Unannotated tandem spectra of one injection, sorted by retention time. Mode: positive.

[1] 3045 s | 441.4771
++++ (above 60% of base peak) at m/z 231.174,327.383,423.401.
+++ (25-60%) at m/z 273.221,111.044,175.110,189.128,129.054.
++ (5-25%) at m/z 315.158,142.086.

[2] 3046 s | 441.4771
++++ (above 60% of base peak) at m/z 231.291.
+++ (25-60%) at m/z 269.230.
++ (5-25%) at m/z 432.985,348.899,311.670,259.306,354.655,371.451,324.764,185.082.

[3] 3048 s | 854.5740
++++ (above 60% of base peak) at m/z 836.933,837.813,794.854.
+++ (25-60%) at m/z 695.646,796.950,600.558,599.825,588.764.
++ (5-25%) at m/z 796.128,594.047.

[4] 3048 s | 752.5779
++++ (above 60% of base peak) at m/z 693.671,184.139.
++ (5-25%) at m/z 569.646,706.700,184.822,694.320.
+ (below 5%) at m/z 648.643,692.765.

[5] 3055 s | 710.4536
++++ (above 60% of base peak) at m/z 184.073.
+++ (25-60%) at m/z 647.418,164.008,569.454.
++ (5-25%) at m/z 120.966,547.471,185.076,667.454,221.767,507.565.

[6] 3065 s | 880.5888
++++ (above 60% of base peak) at m/z 822.941,619.878,863.984,862.916,717.878.
+++ (25-60%) at m/z 822.243,808.207,473.456,816.993,708.684.

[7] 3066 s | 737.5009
++++ (above 60% of base peak) at m/z 184.073.
++ (5-25%) at m/z 639.442,185.077,661.434,605.377,549.308.
+ (below 5%) at m/z 552.505,215.240,647.431,621.266.

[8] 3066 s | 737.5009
++++ (above 60% of base peak) at m/z 679.655.
+++ (25-60%) at m/z 552.719,184.155,639.667.
++ (5-25%) at m/z 719.820,596.826,625.821,624.803,677.974,718.829.

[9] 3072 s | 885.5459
++++ (above 60% of base peak) at m/z 283.107,625.724.
+++ (25-60%) at m/z 603.761.
++ (5-25%) at m/z 283.727,643.751.
+ (below 5%) at m/z 309.381,626.418,868.019,629.583,265.098.

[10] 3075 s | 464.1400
++++ (above 60% of base peak) at m/z 361.025.
+++ (25-60%) at m/z 343.015.
++ (5-25%) at m/z 359.030,431.087,149.045,360.029,167.056,401.373,109.101,223.072.

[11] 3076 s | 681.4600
++++ (above 60% of base peak) at m/z 607.381,551.319.
+++ (25-60%) at m/z 663.444,550.316.
++ (5-25%) at m/z 606.378,495.257,494.254,497.270,475.261,553.335.

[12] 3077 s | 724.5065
++++ (above 60% of base peak) at m/z 605.375,661.438.
+++ (25-60%) at m/z 549.312.
++ (5-25%) at m/z 184.073,679.449,551.328,495.265,607.391.
+ (below 5%) at m/z 623.386,493.250.

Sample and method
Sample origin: Homo sapiens
Acquired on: LTQ Orbitrap Velos
Treatment: icMERS-CoV infection
Method: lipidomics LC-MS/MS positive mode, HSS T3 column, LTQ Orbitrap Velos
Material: primary human airway epithelial cells
Time: 0 h
Dataset: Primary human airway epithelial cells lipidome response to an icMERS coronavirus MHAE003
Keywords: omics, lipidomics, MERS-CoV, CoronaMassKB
